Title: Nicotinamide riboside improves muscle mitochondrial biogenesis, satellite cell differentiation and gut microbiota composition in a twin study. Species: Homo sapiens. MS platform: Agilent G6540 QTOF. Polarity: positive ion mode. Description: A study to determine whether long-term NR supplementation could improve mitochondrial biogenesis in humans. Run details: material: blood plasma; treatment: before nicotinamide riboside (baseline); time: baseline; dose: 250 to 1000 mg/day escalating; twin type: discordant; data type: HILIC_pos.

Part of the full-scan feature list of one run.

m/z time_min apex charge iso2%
199.134 7.38 6.1e2 - -
174.954 7.38 4.7e2 - -
141.959 7.39 1.2e3 - -
322.287 7.39 4.2e2 - -
226.159 7.40 7.6e2 - -
312.326 7.40 5.0e2 - -
145.076 7.40 4.8e2 - -
377.325 7.41 5.0e2 - -
90.935 7.41 4.8e2 - -
103.050 7.41 4.7e2 - -
223.991 7.41 4.4e2 - -
172.956 7.42 8.2e2 - -
325.204 7.42 4.3e2 - -
239.082 7.42 3.9e2 - -
439.381 7.43 6.1e2 - -
571.460 7.43 5.4e2 - -
222.115 7.44 7.2e2 - -
469.391 7.44 3.8e2 - -
182.985 7.45 1.4e3 - -
276.119 7.46 1.7e3 - -
527.156 7.46 6.8e2 - -
311.314 7.46 4.9e2 - -
336.326 7.47 6.8e2 - -
227.174 7.47 6.6e2 - -
157.170 7.47 4.1e2 - -
125.986 7.49 6.3e2 - -
184.985 7.49 4.6e2 - -
346.008 7.50 7.4e2 - -
311.311 7.50 5.4e2 - -
483.406 7.50 5.3e2 - -
312.363 7.50 5.0e2 - -
413.266 7.51 4.5e2 - -
425.367 7.51 4.2e2 - -
64.015 7.52 1.2e3 - -
193.145 7.53 5.5e2 - -
359.007 7.54 7.8e2 - -
357.009 7.55 1.1e3 - -
364.343 7.55 7.0e2 - -
924.019 7.55 4.2e2 - -
199.131 7.56 8.4e2 - -
483.412 7.56 6.3e2 - -
307.003 7.58 6.7e2 - -
600.468 7.59 5.8e2 - -
351.330 7.59 4.9e2 - -
240.020 7.59 4.7e2 - -
243.206 7.59 4.1e2 - -
153.033 7.60 1.4e3 - -
223.989 7.60 9.3e2 - -
152.037 7.61 1.2e3 - -
239.016 7.61 1.1e3 - -
350.015 7.61 1.1e3 - -
197.989 7.61 8.1e2 - -
265.016 7.61 6.3e2 - -
112.040 7.64 6.2e2 - -
395.166 7.64 4.3e2 - -
364.340 7.66 5.9e2 - -
437.347 7.66 5.2e2 - -
158.153 7.67 9.0e2 - -
279.159 7.67 5.9e2 - -
370.999 7.68 1.5e3 - -
697.032 7.69 8.0e2 - -
428.337 7.69 6.9e2 - -
137.071 7.69 6.1e2 - -
229.198 7.69 5.2e2 - -
162.126 7.69 4.7e2 - -
377.325 7.70 4.0e2 - -
111.056 7.71 5.6e2 - -
312.363 7.71 5.2e2 - -
707.491 7.71 3.9e2 - -
537.535 7.72 9.8e2 - -
193.142 7.72 7.1e2 - -
225.131 7.72 6.5e2 - -
226.161 7.72 6.4e2 - -
130.159 7.73 1.9e3 - -
284.295 7.73 1.1e3 - -
222.115 7.73 5.7e2 - -
156.077 7.74 6.3e2 - -
364.344 7.74 6.0e2 - -
223.215 7.74 4.5e2 - -
413.267 7.74 4.0e2 - -
346.011 7.75 6.3e2 - -
168.123 7.75 6.2e2 - -
658.509 7.75 5.1e2 - -
182.985 7.76 1.1e3 - -
395.355 7.76 4.7e2 - -
166.121 7.76 3.8e2 - -
244.191 7.78 9.8e2 - -
384.345 7.78 6.4e2 - -
333.299 7.78 4.3e2 - -
195.149 7.78 3.8e2 - -
109.076 7.79 8.7e2 - -
167.012 7.79 7.2e2 - -
322.284 7.79 4.4e2 - -
114.065 7.82 4.9e2 - -
103.050 7.82 4.2e2 - -
300.200 7.83 3.8e2 - -
225.134 7.84 5.7e2 - -
266.224 7.84 4.2e2 - -
924.016 7.85 5.4e2 - -
541.450 7.85 4.0e2 - -
377.324 7.86 4.0e2 - -
172.956 7.86 4.0e2 - -
64.016 7.87 1.1e3 - -
308.293 7.87 6.2e2 - -
336.323 7.87 5.9e2 - -
346.008 7.88 4.9e2 - -
369.384 7.88 4.1e2 - -
119.089 7.89 1.2e3 - -
212.143 7.89 7.8e2 - -
199.128 7.89 6.5e2 - -
663.453 7.90 1.4e3 - -
483.407 7.90 6.5e2 - -
316.321 7.90 6.0e2 - -
364.337 7.90 5.5e2 - -
226.181 7.90 5.1e2 - -
584.473 7.91 4.2e2 - -
439.386 7.91 4.0e2 - -
239.081 7.92 6.4e2 - -
203.064 7.92 6.1e2 - -
142.939 7.93 1.1e3 - -
227.175 7.93 6.4e2 - -
658.511 7.93 4.8e2 - -
313.870 7.93 4.8e2 - -
112.039 7.93 4.4e2 - -
236.948 7.93 4.4e2 - -
276.195 7.94 9.6e2 - -
350.933 7.94 7.7e2 - -
450.888 7.94 7.4e2 - -
676.679 7.94 5.1e2 - -
276.964 7.94 3.8e2 - -
263.087 7.95 2.0e3 - -
382.881 7.95 1.3e3 - -
366.910 7.95 1.3e3 - -
507.785 7.95 8.1e2 - -
240.907 7.95 7.3e2 - -
675.676 7.95 7.1e2 - -
137.983 7.95 7.0e2 - -
486.858 7.95 6.7e2 - -
262.888 7.95 6.6e2 - -
226.158 7.95 6.4e2 - -
225.131 7.95 5.9e2 - -
381.875 7.95 5.8e2 - -
565.565 7.95 5.1e2 - -
243.209 7.95 4.9e2 - -
382.838 7.95 3.8e2 - -
394.164 7.96 1.1e3 - -
235.094 7.96 5.0e2 - -
371.865 7.96 5.0e2 - -
308.914 7.97 8.9e2 - -
222.113 7.98 9.3e2 - -
202.997 7.98 5.6e2 - -
384.402 7.98 4.9e2 - -
148.111 7.98 3.9e2 - -
234.946 7.99 6.8e2 - -
146.081 7.99 6.7e2 - -
527.434 7.99 4.5e2 - -
243.287 8.01 5.8e2 - -
124.039 8.01 3.8e2 - -
158.153 8.02 9.1e2 - -
237.231 8.02 6.7e2 - -
279.157 8.02 5.2e2 - -
199.130 8.03 7.0e2 - -
439.382 8.03 5.5e2 - -
234.950 8.03 4.1e2 - -
336.322 8.04 6.7e2 - -
212.143 8.04 5.8e2 - -
291.901 8.04 4.1e2 - -
150.112 8.06 3.8e2 - -
226.159 8.07 5.1e2 - -
229.199 8.07 4.9e2 - -
325.201 8.07 3.9e2 - -
266.222 8.09 4.7e2 - -
218.978 8.10 1.0e3 - -
308.295 8.10 7.8e2 - -
184.985 8.10 5.1e2 - -
453.399 8.10 3.9e2 - -
350.893 8.11 5.5e2 - -
571.459 8.11 4.0e2 - -
123.054 8.13 4.0e2 - -
474.835 8.14 1.3e3 - -
578.790 8.14 8.5e2 - -
516.821 8.14 8.4e2 - -
413.266 8.14 5.6e2 - -
316.321 8.14 4.2e2 - -
385.902 8.15 2.0e3 - -
344.875 8.15 2.0e3 - -
448.833 8.15 1.7e3 - -
84.959 8.15 1.7e3 - -
359.902 8.15 1.5e3 - -
552.793 8.15 6.5e2 - -
188.918 8.15 6.3e2 - -
422.834 8.15 5.4e2 - -
480.794 8.16 4.9e2 - -
646.778 8.16 4.4e2 - -
395.358 8.16 4.3e2 - -
282.906 8.17 1.3e3 - -
158.154 8.17 1.0e3 - -
307.911 8.17 7.7e2 - -
64.016 8.18 1.6e3 - -
323.932 8.18 1.1e3 - -
